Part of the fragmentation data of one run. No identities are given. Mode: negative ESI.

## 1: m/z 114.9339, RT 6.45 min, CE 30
(41.9985 | 1) | (71.0135 | 1) | (97.9309 | 2) | (99.9257 | 12) | (114.9338 | 100)

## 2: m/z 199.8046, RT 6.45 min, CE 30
(99.9255 | 4) | (116.9026 | 2) | (150.9215 | 1) | (155.8537 | 1) | (162.8387 | 51) | (164.8358 | 45) | (199.8046 | 100)

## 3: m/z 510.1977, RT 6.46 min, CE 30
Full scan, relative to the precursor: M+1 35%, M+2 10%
(99.0086 | 17) | (100.9334 | 100) | (101.9335 | 36) | (102.9315 | 31) | (116.9283 | 8) | (130.9261 | 6) | (131.9260 | 6) | (132.9222 | 8) | (146.9208 | 6) | (147.0117 | 8) | (148.9176 | 7) | (204.9440 | 6) | (232.9399 | 11) | (316.2633 | 8) | (417.1592 | 6) | (432.1870 | 9) | (437.1180 | 10) | (445.1910 | 9) | (447.1948 | 18) | (464.1765 | 8) | (476.1773 | 15) | (494.1891 | 35)

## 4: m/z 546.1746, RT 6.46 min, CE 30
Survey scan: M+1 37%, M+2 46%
(134.8946 | 23) | (152.9966 | 6) | (410.2726 | 100) | (450.3145 | 6) | (495.5378 | 5) | (500.1681 | 19)

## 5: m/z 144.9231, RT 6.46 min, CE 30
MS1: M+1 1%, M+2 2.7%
(100.9334 | 100) | (101.9335 | 1) | (144.9229 | 2)

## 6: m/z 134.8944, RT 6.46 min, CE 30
(134.8676 | 2) | (134.8943 | 100) | (134.9215 | 1)

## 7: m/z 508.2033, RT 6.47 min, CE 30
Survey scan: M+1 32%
(98.9390 | 35) | (99.0087 | 4) | (128.9317 | 4) | (140.0119 | 3) | (144.8947 | 3) | (144.9264 | 4) | (147.0114 | 4) | (154.9293 | 3) | (185.9291 | 2) | (200.9527 | 3) | (224.0689 | 11) | (228.9467 | 5) | (242.0791 | 2) | (283.2636 | 100) | (316.2643 | 2) | (332.2594 | 2) | (413.1691 | 2) | (433.1194 | 2) | (443.1967 | 7) | (472.1824 | 4) | (490.1923 | 9) | (508.2050 | 10)

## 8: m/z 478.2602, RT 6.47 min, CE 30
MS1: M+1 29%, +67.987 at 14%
(116.9286 | 2) | (148.0436 | 24) | (304.2652 | 2) | (318.2771 | 4) | (362.2690 | 13) | (366.2836 | 3) | (410.2723 | 100) | (410.3429 | 2) | (411.2741 | 2)

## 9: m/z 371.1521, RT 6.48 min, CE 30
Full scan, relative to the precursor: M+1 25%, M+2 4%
(100.9333 | 100) | (101.9335 | 1) | (115.9204 | 2) | (325.1472 | 1) | (327.1629 | 1)

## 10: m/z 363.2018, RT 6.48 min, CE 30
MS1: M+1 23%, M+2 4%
(85.9709 | 7) | (86.0359 | 8) | (106.0858 | 8) | (317.1964 | 12) | (318.1989 | 100)

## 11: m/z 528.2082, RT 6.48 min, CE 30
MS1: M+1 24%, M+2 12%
(100.9334 | 12) | (116.9283 | 100) | (162.8383 | 6) | (241.9227 | 4) | (375.3976 | 4) | (433.2635 | 24) | (434.2656 | 14) | (460.2916 | 9) | (493.1933 | 14)

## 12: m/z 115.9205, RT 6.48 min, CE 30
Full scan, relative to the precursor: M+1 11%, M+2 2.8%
(99.9257 | 3) | (115.9204 | 100)

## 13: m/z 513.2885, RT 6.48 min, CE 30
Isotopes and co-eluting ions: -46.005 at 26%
(57.0330 | 4) | (99.0085 | 1) | (100.9334 | 15) | (101.9336 | 3) | (102.9321 | 2) | (116.9277 | 1) | (117.9281 | 1) | (298.1269 | 1) | (316.2683 | 1) | (446.1919 | 1) | (451.2848 | 1) | (477.1794 | 1) | (495.1892 | 2) | (513.2873 | 100)

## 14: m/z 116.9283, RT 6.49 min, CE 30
(99.9256 | 2) | (116.9284 | 100)

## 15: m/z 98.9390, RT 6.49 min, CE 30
(97.9310 | 1) | (98.9389 | 100)

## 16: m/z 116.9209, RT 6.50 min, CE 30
(99.9257 | 100)

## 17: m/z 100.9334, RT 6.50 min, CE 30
(99.9255 | 1) | (100.9334 | 100)

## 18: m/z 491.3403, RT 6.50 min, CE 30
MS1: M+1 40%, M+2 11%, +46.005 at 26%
(433.2611 | 100) | (434.2636 | 5)

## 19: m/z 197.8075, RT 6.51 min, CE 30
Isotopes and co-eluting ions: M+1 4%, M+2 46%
(160.8418 | 24) | (162.8387 | 63) | (197.8075 | 100)

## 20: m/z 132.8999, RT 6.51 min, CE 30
(100.9334 | 23) | (115.9205 | 100) | (116.9204 | 3) | (132.9001 | 38)

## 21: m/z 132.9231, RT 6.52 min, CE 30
(100.9334 | 22) | (115.9204 | 100) | (116.9203 | 3) | (132.9230 | 44)

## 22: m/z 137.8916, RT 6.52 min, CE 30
(136.8917 | 4) | (137.8914 | 100) | (138.0190 | 1)

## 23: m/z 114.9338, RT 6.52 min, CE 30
(47.0026 | 1) | (97.9314 | 1) | (99.9256 | 12) | (114.9339 | 100)

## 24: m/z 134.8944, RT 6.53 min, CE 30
(134.8662 | 2) | (134.8943 | 100) | (134.9215 | 1)

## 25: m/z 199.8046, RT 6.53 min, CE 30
(99.9257 | 5) | (162.8388 | 45) | (164.8360 | 42) | (199.8046 | 100)

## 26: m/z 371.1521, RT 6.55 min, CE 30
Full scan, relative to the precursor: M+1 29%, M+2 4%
(75.0086 | 3) | (100.9334 | 100) | (115.9208 | 1)

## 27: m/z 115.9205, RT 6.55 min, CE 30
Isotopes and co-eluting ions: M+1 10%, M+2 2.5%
(99.9256 | 3) | (115.9204 | 100)

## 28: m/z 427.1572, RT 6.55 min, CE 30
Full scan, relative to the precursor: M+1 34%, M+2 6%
(84.9386 | 8) | (85.9389 | 6) | (86.9371 | 6) | (99.9256 | 65) | (100.9257 | 51) | (100.9335 | 100) | (101.9240 | 47) | (101.9334 | 77) | (102.9313 | 68) | (116.0715 | 44) | (116.9284 | 29) | (117.9284 | 25) | (118.9258 | 23) | (126.9493 | 8) | (127.9492 | 7) | (128.9467 | 6) | (142.9440 | 4) | (221.9928 | 5) | (222.9913 | 6) | (241.0020 | 6) | (393.1394 | 14) | (411.1502 | 12)

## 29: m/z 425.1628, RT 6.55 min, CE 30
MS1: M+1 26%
(82.9442 | 8) | (97.9312 | 63) | (98.9390 | 100) | (99.9467 | 2) | (110.9396 | 2) | (112.9546 | 4) | (114.9338 | 32) | (124.9546 | 9) | (140.9493 | 5) | (155.9362 | 3) | (156.9442 | 5) | (164.0710 | 2) | (194.9958 | 2) | (196.9753 | 2) | (218.9962 | 6) | (237.0064 | 5) | (250.0143 | 2) | (259.0268 | 2) | (363.1640 | 2) | (389.1414 | 7) | (407.1528 | 5) | (425.1626 | 15)

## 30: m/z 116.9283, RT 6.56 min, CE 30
(99.9257 | 2) | (116.9284 | 100)

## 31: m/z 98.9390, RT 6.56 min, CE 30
(97.9312 | 1) | (98.9389 | 100)

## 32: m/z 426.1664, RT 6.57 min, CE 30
(84.9386 | 8) | (97.9312 | 12) | (98.9390 | 16) | (99.9256 | 65) | (100.9334 | 100) | (112.9331 | 2) | (114.9340 | 5) | (114.9490 | 4) | (116.0715 | 3) | (116.9283 | 31) | (126.9491 | 10) | (142.9439 | 5) | (157.9310 | 3) | (158.9388 | 4) | (196.9911 | 2) | (220.9906 | 5) | (239.0008 | 5) | (252.0081 | 2) | (261.0215 | 2) | (391.1362 | 6) | (409.1466 | 4) | (426.1660 | 2)

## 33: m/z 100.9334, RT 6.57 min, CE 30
(99.9257 | 1) | (100.9334 | 100)

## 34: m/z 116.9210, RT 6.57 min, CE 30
(99.9256 | 100)

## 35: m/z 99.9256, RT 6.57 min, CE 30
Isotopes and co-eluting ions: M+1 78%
(83.9310 | 3) | (99.9256 | 100)

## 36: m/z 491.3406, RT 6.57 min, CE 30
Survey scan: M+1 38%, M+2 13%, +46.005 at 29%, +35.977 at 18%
(162.8389 | 1) | (433.2613 | 100) | (434.2639 | 5)

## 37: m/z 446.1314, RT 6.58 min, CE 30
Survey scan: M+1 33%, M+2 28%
(83.9305 | 1) | (85.9465 | 2) | (99.9259 | 2) | (103.9123 | 7) | (116.0713 | 5) | (118.8995 | 100) | (119.9075 | 19) | (135.9025 | 3) | (141.9368 | 2) | (161.9182 | 3) | (378.3003 | 28) | (378.3626 | 1) | (410.1562 | 4) | (410.2729 | 2) | (446.1304 | 3)

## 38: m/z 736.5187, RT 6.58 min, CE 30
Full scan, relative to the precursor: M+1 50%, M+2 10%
(81.9484 | 1) | (100.9336 | 1) | (116.9281 | 1) | (277.2161 | 1) | (407.2799 | 1) | (408.2829 | 1) | (736.5172 | 100)

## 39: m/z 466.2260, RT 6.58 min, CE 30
(96.9599 | 100) | (100.9334 | 36) | (116.9288 | 7) | (184.9901 | 6) | (212.9849 | 7) | (320.2950 | 3) | (376.1583 | 4) | (404.2228 | 5) | (420.2207 | 5) | (448.2143 | 6)

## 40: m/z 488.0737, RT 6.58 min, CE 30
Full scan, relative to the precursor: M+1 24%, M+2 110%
(54.0051 | 1) | (100.9333 | 2) | (101.9332 | 1) | (116.9281 | 2) | (125.8729 | 3) | (160.8418 | 100) | (173.0368 | 1) | (263.9424 | 1) | (286.9799 | 1) | (450.2990 | 2) | (451.3017 | 1) | (453.1006 | 8) | (488.0736 | 63)

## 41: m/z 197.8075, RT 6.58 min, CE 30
(160.8418 | 24) | (162.8388 | 64) | (197.8076 | 100)

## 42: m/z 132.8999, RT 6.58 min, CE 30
(100.9334 | 23) | (115.9204 | 100) | (116.9203 | 3) | (132.9001 | 34)

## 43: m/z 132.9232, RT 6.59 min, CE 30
(100.9334 | 22) | (115.9204 | 100) | (116.9204 | 3) | (132.9230 | 44)

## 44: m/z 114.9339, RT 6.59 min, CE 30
(97.9314 | 1) | (99.9256 | 11) | (114.9339 | 100)

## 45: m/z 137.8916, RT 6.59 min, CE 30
(136.8916 | 5) | (137.8914 | 100) | (138.0192 | 1)

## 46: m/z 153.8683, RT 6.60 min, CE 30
(56.9952 | 1) | (153.8683 | 100)

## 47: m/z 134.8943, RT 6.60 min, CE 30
(134.8676 | 2) | (134.8943 | 100) | (134.9214 | 1)

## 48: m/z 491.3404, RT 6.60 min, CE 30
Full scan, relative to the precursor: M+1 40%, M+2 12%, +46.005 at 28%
(433.2610 | 1) | (434.2641 | 20) | (435.2614 | 100) | (436.2637 | 3)

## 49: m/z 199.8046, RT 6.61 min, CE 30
(57.9147 | 1) | (99.9255 | 6) | (162.8388 | 48) | (164.8358 | 45) | (199.8045 | 100)

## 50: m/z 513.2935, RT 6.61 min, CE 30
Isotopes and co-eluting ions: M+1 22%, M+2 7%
(57.0330 | 4) | (61.9882 | 37) | (100.9333 | 7) | (164.0718 | 2) | (450.2993 | 4) | (513.2874 | 100)

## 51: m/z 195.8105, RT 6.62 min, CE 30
(128.0100 | 7) | (130.9922 | 1) | (158.8462 | 2) | (160.8418 | 92) | (195.8105 | 100)

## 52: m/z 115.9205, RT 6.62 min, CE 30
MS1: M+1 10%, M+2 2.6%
(99.9257 | 3) | (115.9204 | 100)

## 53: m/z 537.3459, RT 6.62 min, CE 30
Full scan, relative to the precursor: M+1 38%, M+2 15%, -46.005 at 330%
(80.9654 | 17) | (212.2305 | 6) | (213.0959 | 25) | (217.0905 | 16) | (225.2065 | 6) | (255.2322 | 15) | (281.0512 | 22) | (289.7034 | 6) | (351.2533 | 24) | (393.1135 | 6) | (415.1950 | 8) | (434.2642 | 27) | (435.2613 | 100) | (480.3064 | 10)

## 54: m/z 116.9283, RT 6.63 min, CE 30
(99.9257 | 2) | (116.9284 | 100)

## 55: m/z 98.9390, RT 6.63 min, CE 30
(97.9313 | 1) | (98.9389 | 100)

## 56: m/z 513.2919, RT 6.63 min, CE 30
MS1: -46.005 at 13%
(57.0331 | 4) | (61.9883 | 16) | (74.0540 | 1) | (75.0981 | 1) | (100.9334 | 5) | (164.0723 | 1) | (450.3009 | 2) | (513.2879 | 100)

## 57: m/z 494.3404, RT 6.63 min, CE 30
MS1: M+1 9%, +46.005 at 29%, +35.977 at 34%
(196.0368 | 1) | (297.2794 | 12) | (434.2636 | 3) | (435.2622 | 42) | (436.2628 | 100) | (437.2624 | 3) | (494.3451 | 3)

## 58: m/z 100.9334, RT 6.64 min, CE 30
(99.9258 | 1) | (100.9334 | 100)

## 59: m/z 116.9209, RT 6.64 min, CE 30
(99.9256 | 100)

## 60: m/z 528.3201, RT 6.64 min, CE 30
(100.9338 | 15) | (101.9340 | 8) | (116.9294 | 7) | (119.9466 | 5) | (121.9202 | 6) | (398.8907 | 6) | (433.2606 | 46) | (434.2641 | 100) | (437.6516 | 13)

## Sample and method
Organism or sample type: Mus musculus
MS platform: Thermo Orbitrap Exploris 120
Study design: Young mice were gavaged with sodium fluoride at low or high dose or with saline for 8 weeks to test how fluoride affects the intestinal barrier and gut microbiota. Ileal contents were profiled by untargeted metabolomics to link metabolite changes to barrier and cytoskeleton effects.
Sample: time: 8 weeks; extract: 80% methanol-water; strain: C57BL/6J; dose: 0 mg/kg; material: ileal contents; treatment: saline control (gavage)
Title: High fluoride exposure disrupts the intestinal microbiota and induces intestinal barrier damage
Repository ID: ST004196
